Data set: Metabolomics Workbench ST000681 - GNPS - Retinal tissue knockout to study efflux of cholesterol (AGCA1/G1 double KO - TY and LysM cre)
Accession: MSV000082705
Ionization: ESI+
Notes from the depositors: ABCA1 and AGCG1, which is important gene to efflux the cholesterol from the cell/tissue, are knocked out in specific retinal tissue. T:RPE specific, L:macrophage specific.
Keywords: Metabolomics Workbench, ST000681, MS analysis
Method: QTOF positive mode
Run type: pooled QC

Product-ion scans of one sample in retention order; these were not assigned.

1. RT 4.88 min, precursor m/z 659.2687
453.123 / 6; 509.188 / 25; 565.249 / 26; 621.313 / 100; 638.342 / 6; 659.270 / 6

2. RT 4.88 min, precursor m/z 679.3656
59.063 / 12; 453.122 / 1; 509.185 / 6; 565.246 / 8; 621.312 / 28; 638.340 / 2; 659.269 / 4; 679.363 / 100

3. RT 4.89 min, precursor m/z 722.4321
102.127 / 18; 184.072 / 20; 621.310 / 18; 679.364 / 100; 687.545 / 45; 699.544 / 31; 722.428 / 71

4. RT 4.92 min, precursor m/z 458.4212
156.137 / 2; 174.148 / 8; 325.311 / 19; 385.345 / 1; 399.363 / 1; 403.357 / 1; 417.376 / 2; 427.357 / 1; 428.367 / 2; 441.396 / 2; 445.245 / 1; 445.277 / 1; 445.369 / 13; 458.422 / 100

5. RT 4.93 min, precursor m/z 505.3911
174.147 / 4; 325.311 / 17; 445.368 / 9; 458.421 / 100; 505.392 / 15

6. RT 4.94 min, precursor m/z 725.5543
165.091 / 2; 184.073 / 40; 325.311 / 4; 335.127 / 5; 413.263 / 4; 417.374 / 3; 445.372 / 9; 458.422 / 33; 488.344 / 2; 505.336 / 6; 505.390 / 18; 643.300 / 4; 725.558 / 100

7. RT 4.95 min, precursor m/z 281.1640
121.028 / 4; 122.031 / 5; 123.033 / 6; 149.023 / 100; 150.026 / 77; 151.027 / 95; 205.086 / 4; 206.090 / 6; 207.093 / 15

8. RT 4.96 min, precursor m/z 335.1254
122.031 / 6; 149.023 / 81; 150.026 / 92; 151.028 / 100; 205.087 / 6; 206.088 / 11; 207.090 / 16; 281.159 / 6; 281.174 / 6; 281.194 / 4; 335.126 / 25

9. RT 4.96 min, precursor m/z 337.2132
59.062 / 100; 149.022 / 10; 150.027 / 11; 151.028 / 12; 335.126 / 10

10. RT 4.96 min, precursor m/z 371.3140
59.063 / 5; 284.293 / 12; 337.221 / 11; 354.244 / 5; 354.372 / 100

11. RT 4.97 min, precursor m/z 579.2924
149.022 / 8; 284.297 / 9; 301.138 / 100; 354.245 / 5; 354.373 / 76; 371.317 / 5; 433.324 / 11; 433.344 / 7; 453.298 / 10; 470.286 / 6; 470.330 / 15; 470.355 / 6; 470.400 / 4; 579.295 / 8

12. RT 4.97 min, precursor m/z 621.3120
223.051 / 6; 271.203 / 7; 279.115 / 6; 301.140 / 86; 335.175 / 6; 337.219 / 5; 354.374 / 37; 433.335 / 8; 453.118 / 5; 470.345 / 6; 509.182 / 25; 565.248 / 21; 579.294 / 9; 621.315 / 100

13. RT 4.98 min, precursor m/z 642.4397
223.050 / 6; 271.206 / 6; 279.114 / 8; 301.140 / 44; 354.373 / 19; 453.117 / 6; 470.329 / 6; 509.186 / 31; 565.252 / 18; 621.310 / 100; 621.417 / 6; 625.412 / 7; 642.446 / 6

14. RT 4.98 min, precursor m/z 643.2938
223.053 / 6; 279.114 / 3; 301.142 / 30; 335.175 / 4; 354.370 / 12; 453.133 / 6; 470.344 / 3; 509.187 / 15; 565.245 / 13; 579.529 / 4; 621.312 / 77; 625.399 / 4; 626.426 / 4; 643.287 / 100

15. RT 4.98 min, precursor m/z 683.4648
59.062 / 5; 279.114 / 4; 301.140 / 17; 335.179 / 4; 354.375 / 8; 453.128 / 8; 509.183 / 15; 565.244 / 7; 579.290 / 4; 621.315 / 53; 642.444 / 4; 643.292 / 100; 643.577 / 6; 683.457 / 10

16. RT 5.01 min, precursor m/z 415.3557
149.022 / 100; 151.073 / 12; 167.032 / 10; 279.158 / 9; 301.144 / 6; 391.286 / 46; 395.263 / 11; 412.296 / 13; 415.350 / 10

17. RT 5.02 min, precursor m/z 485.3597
149.022 / 100; 151.073 / 20; 167.029 / 18; 177.090 / 12; 279.157 / 18; 301.144 / 14; 391.281 / 78; 395.272 / 20; 412.285 / 21; 415.183 / 13; 415.228 / 9; 415.266 / 44; 415.357 / 11; 485.359 / 90

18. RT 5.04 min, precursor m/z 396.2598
59.062 / 13; 101.059 / 10; 149.023 / 100; 175.134 / 8; 205.086 / 13; 233.173 / 4; 251.193 / 4; 302.151 / 10; 367.271 / 58; 379.230 / 5; 384.311 / 9; 384.333 / 37; 396.263 / 20

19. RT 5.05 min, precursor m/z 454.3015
101.058 / 23; 149.024 / 40; 175.130 / 18; 233.178 / 25; 367.271 / 66; 384.285 / 14; 384.309 / 15; 384.333 / 39; 396.265 / 47; 413.268 / 85; 425.312 / 100; 442.315 / 22; 442.338 / 80; 454.299 / 53

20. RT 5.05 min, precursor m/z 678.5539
184.073 / 47; 185.075 / 14; 186.077 / 11; 413.269 / 6; 425.313 / 3; 442.341 / 3; 454.302 / 3; 590.449 / 3; 608.467 / 76; 678.552 / 100

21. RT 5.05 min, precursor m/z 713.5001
184.073 / 35; 185.076 / 12; 186.078 / 10; 608.466 / 48; 654.431 / 11; 678.555 / 100; 713.505 / 67

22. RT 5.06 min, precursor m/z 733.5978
184.073 / 38; 608.468 / 11; 654.430 / 6; 675.547 / 100; 678.556 / 25; 713.505 / 29; 733.599 / 18

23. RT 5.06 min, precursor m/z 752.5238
184.072 / 46; 675.548 / 100; 678.554 / 14; 713.506 / 16; 733.600 / 14; 752.526 / 58

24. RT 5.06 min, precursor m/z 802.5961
184.073 / 59; 675.547 / 88; 678.553 / 10; 713.501 / 12; 733.598 / 11; 752.526 / 93; 784.589 / 100; 802.599 / 89

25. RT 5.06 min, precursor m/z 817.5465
184.073 / 30; 219.173 / 6; 632.341 / 4; 675.545 / 41; 688.400 / 12; 713.505 / 8; 744.467 / 7; 752.525 / 37; 784.590 / 100; 800.525 / 5; 802.601 / 66; 817.554 / 40

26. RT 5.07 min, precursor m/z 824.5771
184.072 / 18; 219.174 / 11; 526.298 / 6; 632.335 / 11; 675.547 / 28; 688.399 / 24; 744.466 / 11; 752.531 / 33; 765.512 / 10; 784.585 / 93; 802.594 / 56; 806.572 / 25; 817.548 / 53; 824.583 / 100

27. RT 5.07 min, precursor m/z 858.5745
59.062 / 6; 184.073 / 13; 641.512 / 9; 675.546 / 15; 688.402 / 13; 752.524 / 18; 765.507 / 10; 784.582 / 53; 800.578 / 8; 802.596 / 24; 806.578 / 33; 817.553 / 28; 824.578 / 100; 858.578 / 90

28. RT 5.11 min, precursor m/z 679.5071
59.062 / 8; 184.072 / 24; 185.076 / 5; 186.077 / 1; 679.514 / 100

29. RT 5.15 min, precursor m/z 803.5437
184.073 / 44; 413.266 / 28; 701.561 / 48; 785.591 / 100

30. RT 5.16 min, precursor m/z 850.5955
184.073 / 20; 413.268 / 8; 785.589 / 54; 791.522 / 5; 803.598 / 45; 832.589 / 61; 850.595 / 100

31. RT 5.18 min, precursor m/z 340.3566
149.022 / 71; 263.194 / 4; 337.219 / 14; 337.248 / 3; 340.358 / 100

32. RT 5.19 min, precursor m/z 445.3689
149.023 / 7; 337.217 / 6; 340.359 / 72; 352.239 / 10; 352.359 / 100; 371.210 / 6; 445.373 / 7

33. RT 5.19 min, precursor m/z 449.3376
59.062 / 100; 340.357 / 33; 352.359 / 40; 445.369 / 12; 449.335 / 23

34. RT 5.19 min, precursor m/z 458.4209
156.137 / 7; 174.148 / 27; 325.308 / 14; 340.361 / 48; 352.229 / 7; 352.359 / 62; 371.350 / 7; 441.321 / 4; 445.242 / 6; 445.276 / 7; 445.367 / 15; 449.333 / 54; 449.440 / 4; 458.420 / 100

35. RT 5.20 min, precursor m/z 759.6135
184.072 / 25; 540.477 / 31; 664.470 / 36; 701.559 / 100; 723.545 / 59; 759.610 / 18

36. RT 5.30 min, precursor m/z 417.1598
57.071 / 5; 83.050 / 2; 119.088 / 1; 147.115 / 21; 159.082 / 1; 215.144 / 7; 223.057 / 5; 229.001 / 8; 279.115 / 2; 305.033 / 1; 335.164 / 7; 361.094 / 5; 399.327 / 1; 417.159 / 100

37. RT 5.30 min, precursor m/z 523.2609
147.083 / 5; 159.079 / 32; 215.084 / 9; 215.146 / 7; 223.050 / 6; 229.005 / 10; 253.123 / 7; 279.115 / 5; 335.181 / 14; 361.097 / 12; 417.159 / 100; 417.247 / 23; 417.308 / 5; 523.263 / 58

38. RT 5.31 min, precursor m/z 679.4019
59.062 / 9; 184.074 / 35; 621.350 / 33; 677.563 / 76; 679.398 / 100

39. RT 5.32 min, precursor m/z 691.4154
184.073 / 50; 301.141 / 7; 413.268 / 18; 621.348 / 5; 677.562 / 11; 679.396 / 29; 689.563 / 100; 691.414 / 10

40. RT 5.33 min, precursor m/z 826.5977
184.073 / 29; 564.348 / 6; 643.473 / 10; 767.466 / 11; 778.540 / 47; 808.591 / 100; 817.550 / 17; 822.514 / 63

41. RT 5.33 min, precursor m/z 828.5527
184.073 / 34; 643.474 / 11; 767.468 / 10; 778.537 / 18; 808.589 / 80; 810.601 / 36; 817.550 / 4; 822.512 / 22; 826.585 / 100

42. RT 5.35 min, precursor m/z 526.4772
57.073 / 2; 59.061 / 2; 115.073 / 2; 144.106 / 2; 203.125 / 2; 231.158 / 2; 327.199 / 2; 341.191 / 2; 467.410 / 2; 491.452 / 4; 508.395 / 2; 509.395 / 5; 509.465 / 2; 526.481 / 100

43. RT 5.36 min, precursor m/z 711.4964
59.062 / 7; 528.476 / 59; 652.469 / 100; 708.436 / 8

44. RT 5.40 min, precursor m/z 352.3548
74.097 / 23; 149.022 / 70; 175.137 / 4; 209.074 / 5; 340.176 / 6; 340.243 / 4; 340.358 / 100; 340.397 / 5

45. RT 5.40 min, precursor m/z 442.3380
165.091 / 8; 166.094 / 10; 167.069 / 8; 167.098 / 4; 340.361 / 14; 352.357 / 36; 367.270 / 9; 384.305 / 5; 384.342 / 7; 425.310 / 11; 425.397 / 5; 431.378 / 100; 442.332 / 9

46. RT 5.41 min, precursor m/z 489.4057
59.063 / 11; 165.091 / 4; 167.097 / 5; 175.133 / 5; 340.357 / 14; 352.360 / 40; 367.274 / 13; 384.310 / 4; 384.340 / 5; 425.313 / 18; 431.264 / 4; 431.370 / 100; 442.307 / 4; 442.345 / 16

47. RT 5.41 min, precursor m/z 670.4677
119.086 / 74; 135.084 / 5; 340.360 / 8; 352.362 / 29; 367.273 / 8; 425.315 / 11; 431.376 / 81; 442.313 / 9; 442.348 / 5; 489.300 / 6; 489.404 / 17; 533.352 / 5; 653.445 / 100; 670.477 / 61

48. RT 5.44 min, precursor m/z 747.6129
184.073 / 54; 301.141 / 8; 689.559 / 20; 730.541 / 100; 747.605 / 11

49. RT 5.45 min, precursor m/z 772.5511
184.072 / 22; 754.539 / 100; 766.539 / 37; 772.550 / 25

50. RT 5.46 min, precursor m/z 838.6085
184.073 / 14; 619.473 / 13; 743.470 / 13; 774.569 / 5; 780.554 / 88; 796.552 / 17; 798.566 / 31; 802.537 / 100; 802.632 / 10; 838.614 / 16

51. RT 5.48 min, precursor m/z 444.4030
139.111 / 4; 165.090 / 17; 166.095 / 8; 185.117 / 8; 203.128 / 18; 315.254 / 6; 427.381 / 14; 429.374 / 74; 430.378 / 100

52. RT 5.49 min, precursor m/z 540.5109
59.063 / 14; 191.108 / 9; 203.128 / 30; 307.297 / 10; 315.254 / 7; 417.370 / 10; 427.360 / 10; 427.379 / 18; 429.375 / 76; 430.379 / 89; 444.408 / 9; 445.264 / 7; 445.371 / 100; 523.408 / 17

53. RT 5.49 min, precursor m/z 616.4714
191.107 / 22; 203.126 / 26; 253.105 / 14; 307.298 / 13; 427.374 / 33; 429.374 / 54; 430.366 / 25; 430.384 / 43; 445.370 / 100; 523.420 / 15; 539.486 / 38; 540.467 / 14; 540.514 / 14; 616.469 / 73

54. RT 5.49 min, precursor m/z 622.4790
289.291 / 12; 427.380 / 24; 429.377 / 34; 430.377 / 46; 430.401 / 10; 445.367 / 58; 539.292 / 13; 539.437 / 10; 539.507 / 13; 540.421 / 11; 557.398 / 18; 604.478 / 9; 616.183 / 16; 616.474 / 100

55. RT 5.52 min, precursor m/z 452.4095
151.073 / 11; 163.071 / 8; 165.086 / 9; 165.098 / 6; 177.088 / 13; 182.118 / 57; 229.165 / 6; 239.150 / 11; 265.182 / 7; 279.197 / 9; 293.209 / 7; 391.316 / 9; 409.335 / 27; 452.407 / 100

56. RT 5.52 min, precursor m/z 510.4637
59.062 / 27; 182.119 / 37; 239.156 / 7; 265.178 / 7; 355.289 / 8; 373.313 / 10; 409.341 / 9; 451.341 / 7; 451.372 / 17; 452.261 / 7; 452.410 / 100; 452.442 / 7; 493.450 / 6; 510.458 / 27

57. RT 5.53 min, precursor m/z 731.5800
184.073 / 100; 185.075 / 16; 719.573 / 61; 729.207 / 4

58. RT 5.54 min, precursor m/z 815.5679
184.073 / 6; 219.174 / 17; 233.189 / 8; 569.455 / 11; 593.462 / 14; 693.451 / 15; 717.445 / 14; 731.541 / 16; 752.520 / 100; 757.556 / 6; 768.551 / 30; 776.237 / 7; 776.522 / 77; 815.567 / 43

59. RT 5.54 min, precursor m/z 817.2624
179.105 / 8; 184.071 / 18; 219.173 / 41; 233.190 / 13; 593.447 / 11; 717.449 / 9; 730.540 / 31; 731.542 / 15; 752.524 / 80; 757.562 / 16; 768.552 / 23; 776.245 / 10; 776.525 / 64; 815.568 / 100

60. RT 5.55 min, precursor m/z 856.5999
184.073 / 63; 219.171 / 38; 730.537 / 62; 731.533 / 15; 752.521 / 83; 757.554 / 17; 768.558 / 25; 776.527 / 78; 798.555 / 29; 815.565 / 98; 817.271 / 29; 817.547 / 100; 817.627 / 14; 817.667 / 25

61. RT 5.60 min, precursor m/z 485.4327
59.063 / 100; 485.432 / 22

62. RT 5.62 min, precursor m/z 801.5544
203.143 / 10; 219.175 / 97; 219.794 / 5; 219.806 / 5; 220.029 / 12; 220.149 / 8; 220.257 / 11; 566.360 / 5; 728.467 / 21; 780.561 / 6; 784.529 / 64; 792.562 / 5; 799.002 / 6; 801.556 / 100

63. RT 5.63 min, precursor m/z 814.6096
184.073 / 15; 756.556 / 100; 806.518 / 64; 814.609 / 26

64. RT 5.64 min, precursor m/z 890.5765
184.073 / 15; 577.517 / 5; 613.517 / 12; 842.583 / 43; 854.572 / 100

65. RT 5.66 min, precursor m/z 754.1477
184.072 / 65; 185.074 / 7; 554.493 / 18; 678.484 / 26; 700.576 / 7; 717.586 / 67; 718.536 / 100; 718.583 / 93; 737.555 / 82

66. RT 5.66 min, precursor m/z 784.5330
184.073 / 35; 219.174 / 100; 554.489 / 4; 678.486 / 8; 717.591 / 22; 718.550 / 59; 737.551 / 30; 754.541 / 72

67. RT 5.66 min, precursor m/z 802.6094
203.143 / 5; 219.174 / 100; 220.176 / 80; 619.469 / 8; 729.469 / 14; 743.462 / 9; 784.574 / 6; 785.529 / 61; 799.999 / 5

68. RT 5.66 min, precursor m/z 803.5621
219.174 / 79; 220.177 / 54; 221.180 / 12; 730.469 / 3; 786.533 / 22; 803.556 / 100

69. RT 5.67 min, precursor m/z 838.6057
184.073 / 32; 780.555 / 100; 830.572 / 86; 838.609 / 24

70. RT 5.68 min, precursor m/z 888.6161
184.073 / 15; 669.485 / 17; 780.555 / 86; 793.481 / 16; 794.566 / 6; 806.507 / 4; 830.572 / 97; 838.610 / 13; 852.555 / 100; 888.618 / 29

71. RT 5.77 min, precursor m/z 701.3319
184.072 / 100

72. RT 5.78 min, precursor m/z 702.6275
184.073 / 100

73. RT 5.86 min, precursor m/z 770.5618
184.073 / 29; 768.557 / 100; 770.564 / 30

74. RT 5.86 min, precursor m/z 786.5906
184.073 / 21; 185.076 / 6; 186.076 / 5; 768.556 / 63; 770.560 / 38; 786.586 / 100

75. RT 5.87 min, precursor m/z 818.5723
184.072 / 10; 599.504 / 4; 621.486 / 22; 745.480 / 24; 804.555 / 100; 818.567 / 55

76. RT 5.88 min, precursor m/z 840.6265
184.073 / 12; 782.570 / 100; 818.568 / 5; 840.623 / 27

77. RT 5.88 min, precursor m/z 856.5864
184.072 / 28; 782.571 / 100; 840.618 / 15; 856.586 / 96

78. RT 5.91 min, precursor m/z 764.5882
184.073 / 21; 337.274 / 5; 597.490 / 24; 623.505 / 63; 706.540 / 20; 729.586 / 9; 738.549 / 100; 751.576 / 5

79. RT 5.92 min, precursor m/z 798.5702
184.073 / 24; 615.495 / 5; 739.483 / 7; 764.545 / 5; 776.583 / 100; 798.565 / 60

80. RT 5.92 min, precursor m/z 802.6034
184.073 / 17; 219.174 / 16; 220.177 / 8; 615.497 / 12; 619.466 / 13; 739.486 / 17; 743.458 / 13; 744.555 / 34; 764.543 / 5; 776.583 / 78; 798.566 / 100

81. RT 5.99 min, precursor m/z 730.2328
184.073 / 100; 185.076 / 11; 705.593 / 38; 717.593 / 75

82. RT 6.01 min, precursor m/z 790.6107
184.072 / 24; 369.352 / 9; 404.390 / 5; 549.487 / 4; 571.469 / 12; 599.502 / 19; 695.460 / 17; 730.595 / 8; 732.555 / 98; 740.529 / 20; 751.571 / 11; 754.537 / 100

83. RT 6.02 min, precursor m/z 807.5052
124.999 / 7; 184.072 / 100; 184.856 / 5; 184.961 / 4; 185.074 / 29; 805.002 / 18

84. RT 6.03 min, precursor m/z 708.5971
184.073 / 31; 185.076 / 15; 186.078 / 11; 187.083 / 2; 708.600 / 100

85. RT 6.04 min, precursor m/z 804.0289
184.072 / 25; 185.077 / 7; 186.077 / 5; 621.486 / 15; 708.599 / 100; 745.480 / 16; 782.569 / 5; 783.581 / 8; 784.578 / 4

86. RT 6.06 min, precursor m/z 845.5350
645.488 / 33; 769.478 / 34; 828.556 / 100; 845.527 / 26

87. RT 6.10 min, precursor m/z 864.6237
184.073 / 18; 540.538 / 9; 623.504 / 7; 764.557 / 100; 806.571 / 87; 864.626 / 31

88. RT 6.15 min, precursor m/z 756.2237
184.073 / 100; 185.076 / 9

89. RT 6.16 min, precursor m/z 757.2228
184.073 / 100; 185.077 / 12

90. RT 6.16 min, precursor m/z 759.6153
86.097 / 5; 125.000 / 12; 184.073 / 100; 184.856 / 10; 184.966 / 6; 185.075 / 47; 496.341 / 5; 497.345 / 7; 576.509 / 4; 757.157 / 27

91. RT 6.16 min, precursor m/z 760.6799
125.000 / 6; 184.073 / 100; 185.076 / 47; 186.077 / 24; 758.155 / 10
